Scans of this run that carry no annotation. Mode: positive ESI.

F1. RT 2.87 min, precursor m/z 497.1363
abundant, > 20 %: 181.0496, 343.0999. less abundant, 5–20 %: 182.0548, 199.0591, 267.1564, 325.0907, 344.1057. low abundance, ≤ 5 %: 125.0609, 153.0529, 155.0697, 156.0744, 167.0699, 171.0630, 326.0977.

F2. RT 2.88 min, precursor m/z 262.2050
abundant, > 20 %: 182.1064, 227.1663. less abundant, 5–20 %: 109.1018, 154.0766, 201.0796, 209.1553, 219.0859, 228.1688, 235.0627. low abundance, ≤ 5 %: 129.0200, 191.1458, 210.1555, 217.0511, 233.0635.

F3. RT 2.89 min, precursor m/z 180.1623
abundant, > 20 %: 101.0965, 107.0704, 119.0564, 126.0428, 128.0601, 154.0749, 163.1330. less abundant, 5–20 %: 141.0685, 145.0194, 145.1215, 155.0751, 163.0273, 164.1326, 175.0664.

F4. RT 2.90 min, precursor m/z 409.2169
abundant, > 20 %: 247.0850, 265.0966. less abundant, 5–20 %: 113.0306, 131.0374, 147.0334, 149.0500, 151.0462, 157.0582, 175.0640, 219.0946, 248.0910, 251.0867, 320.1715, 363.2039.

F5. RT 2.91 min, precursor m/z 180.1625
abundant, > 20 %: 107.0707, 154.0744, 163.1329. less abundant, 5–20 %: 100.9917, 126.0446, 128.0579, 133.0707, 141.0707, 145.1208, 147.0455, 149.0509, 163.0258, 164.1375. low abundance, ≤ 5 %: 169.0788.

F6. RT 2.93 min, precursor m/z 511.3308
abundant, > 20 %: 267.1575. less abundant, 5–20 %: 181.0501, 268.1612. low abundance, ≤ 5 %: 125.0728, 171.0680, 182.0544, 199.0648, 203.0282, 215.0306, 249.1468, 269.1602, 301.0876, 343.1050, 344.1055.

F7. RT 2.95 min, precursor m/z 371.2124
abundant, > 20 %: 133.1015, 137.0977, 191.1432, 209.1547, 369.2203. less abundant, 5–20 %: 107.0560, 107.0864, 125.0994, 144.0959, 160.0738, 193.1562, 210.1561, 211.1678, 221.0810.

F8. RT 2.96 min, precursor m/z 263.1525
abundant, > 20 %: 125.0959, 171.1018, 189.1136, 227.1269, 245.1372, 246.1423. less abundant, 5–20 %: 105.0699, 126.0998, 209.1520, 227.1689, 228.1282, 235.0607, 236.0658, 252.1825.

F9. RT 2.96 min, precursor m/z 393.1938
abundant, > 20 %: 118.0762, 133.0538, 149.0236, 151.1122, 152.0644, 184.1380, 223.1343, 233.0825, 239.0720, 269.1019, 342.6811, 347.0784, 372.7296, 391.2205.

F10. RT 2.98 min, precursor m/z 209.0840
abundant, > 20 %: 149.0594, 177.0547, 191.0712, 209.0817. less abundant, 5–20 %: 117.0333, 133.1016, 137.0562, 137.0982, 145.0278, 146.0332, 147.0440, 163.0354, 178.0573, 181.0849.

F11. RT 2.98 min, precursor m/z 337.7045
abundant, > 20 %: 166.0896, 233.0699, 318.1956, 329.1870, 329.6899. less abundant, 5–20 %: 121.1047, 144.0787, 185.0862, 210.1133, 242.0909, 318.6956, 327.2109, 335.1844, 335.2253.

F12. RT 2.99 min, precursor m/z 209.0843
abundant, > 20 %: 145.0283, 149.0586, 177.0546, 191.0704, 209.0813. less abundant, 5–20 %: 103.0547, 121.0636, 131.0491, 147.0443, 150.0628, 153.0552, 163.0755, 178.0568, 181.0869.

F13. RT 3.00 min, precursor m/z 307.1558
abundant, > 20 %: 307.1520. less abundant, 5–20 %: 109.0627, 119.0633, 204.1145, 211.0770, 215.7511, 247.1125, 262.0583, 263.1058, 264.0705, 275.1099, 288.8874, 291.1064, 305.1311.

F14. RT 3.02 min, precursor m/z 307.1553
abundant, > 20 %: 307.1524. less abundant, 5–20 %: 94.9820, 139.0573, 173.0127, 177.0157, 184.0354, 196.0466, 219.0943, 223.0570, 223.0956, 247.0891, 252.1760, 295.0770, 305.1313.

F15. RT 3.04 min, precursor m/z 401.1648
abundant, > 20 %: 211.0942. less abundant, 5–20 %: 212.0992, 217.0848, 383.1611, 399.1874. low abundance, ≤ 5 %: 123.0407, 213.0954, 219.0783, 238.0616, 247.0964, 266.0624, 330.1098, 331.1155, 351.1296.

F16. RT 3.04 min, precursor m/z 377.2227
abundant, > 20 %: 171.1014, 189.1122. less abundant, 5–20 %: 125.0961, 153.0906, 172.1049, 190.1158. low abundance, ≤ 5 %: 97.1026, 105.0679, 107.0856, 126.1031, 143.1060, 177.0928, 248.1379, 375.1987.

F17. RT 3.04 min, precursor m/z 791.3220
abundant, > 20 %: 603.2065, 604.2031. less abundant, 5–20 %: 164.9652, 167.0683, 181.0432, 187.0713, 201.0076, 216.0665, 291.1660, 309.0927, 375.1243, 440.1439, 533.3141, 605.2127.

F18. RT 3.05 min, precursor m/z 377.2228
abundant, > 20 %: 171.1017, 189.1126. less abundant, 5–20 %: 125.0962, 126.0989, 172.1055. low abundance, ≤ 5 %: 97.1005, 107.0879, 143.1084, 153.0943, 190.1189, 191.1164, 302.1958, 305.1768, 375.1968.

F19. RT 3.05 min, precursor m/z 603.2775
abundant, > 20 %: 227.0602, 245.0683, 263.0808, 415.1624, 416.1636. less abundant, 5–20 %: 209.0483, 226.1181, 228.0669, 246.0744, 247.0688, 325.1964, 433.1712, 444.2614, 472.2606.

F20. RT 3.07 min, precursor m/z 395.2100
abundant, > 20 %: 107.0869, 183.0649, 185.1106, 202.1142, 246.0699, 248.1012, 271.1410, 288.0063, 294.1593, 328.1192, 362.1771, 375.1374, 387.7047, 393.1931.

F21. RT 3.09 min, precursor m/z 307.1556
abundant, > 20 %: 105.0700, 123.1172, 141.0881, 149.0955, 151.1123, 207.0880, 211.0204, 215.1006, 237.1639, 249.1860, 251.0726, 265.0991, 282.9911, 305.2173.

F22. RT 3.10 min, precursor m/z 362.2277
abundant, > 20 %: 133.0863, 155.1008, 163.0753, 177.1119, 199.1273, 221.1401, 243.1513, 340.2029, 362.2239. less abundant, 5–20 %: 102.0686, 124.0788, 146.0945, 164.0997, 265.1676.

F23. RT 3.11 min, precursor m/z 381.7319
abundant, > 20 %: 362.2224, 370.7367, 373.2149, 373.7154, 374.2197. less abundant, 5–20 %: 133.0873, 177.1105, 188.1003, 210.1153, 232.1281, 233.0684, 254.1440, 351.2001, 371.2372.

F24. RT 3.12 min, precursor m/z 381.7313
abundant, > 20 %: 362.2218, 370.7393, 373.2133, 373.7161. less abundant, 5–20 %: 133.0861, 134.0901, 188.0953, 199.0928, 232.1313, 347.2305, 371.2424, 374.2186, 379.1721, 381.7268.

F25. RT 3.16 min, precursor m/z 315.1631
abundant, > 20 %: 107.0495, 133.0655. less abundant, 5–20 %: 105.0705, 108.0520, 134.0672, 149.0599, 177.0929, 191.1071, 297.1511. low abundance, ≤ 5 %: 105.0342, 121.0650, 147.0791, 165.0919, 185.0953.

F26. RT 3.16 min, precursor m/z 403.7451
abundant, > 20 %: 392.7504, 395.2247, 395.7292, 403.7414. less abundant, 5–20 %: 133.0859, 177.1109, 188.1008, 254.1440, 384.2363, 384.7371, 393.2507, 393.7544, 396.2211, 401.7650.

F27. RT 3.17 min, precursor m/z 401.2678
abundant, > 20 %: 384.2341, 384.7334, 392.7492, 393.2459, 395.2252, 395.7295. less abundant, 5–20 %: 133.0867, 210.1199, 232.1310, 239.0915, 243.1470, 265.1637, 393.7468, 396.2312.

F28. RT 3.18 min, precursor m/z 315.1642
abundant, > 20 %: 107.0488, 133.0651, 237.0905. less abundant, 5–20 %: 105.0340, 105.0701, 108.0531, 134.0724, 149.0600, 191.1049, 272.2880, 281.1725, 286.1301, 295.1262, 296.1353.

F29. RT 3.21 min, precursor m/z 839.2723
abundant, > 20 %: 151.0391, 181.0512, 295.0819, 301.0891, 313.0935, 343.0983. less abundant, 5–20 %: 169.0506, 241.0691, 275.0889, 315.0992, 381.2215, 510.1848, 569.1534, 637.1771.

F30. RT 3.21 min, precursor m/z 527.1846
abundant, > 20 %: 181.0500, 185.0812. less abundant, 5–20 %: 125.0593, 140.0464, 153.0541, 154.0625, 182.0529, 199.0595, 325.0912, 343.1018. low abundance, ≤ 5 %: 110.0366, 155.0696, 186.0831, 344.1043.

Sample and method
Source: Homo sapiens
MS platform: maXis
Material: skin swab
Data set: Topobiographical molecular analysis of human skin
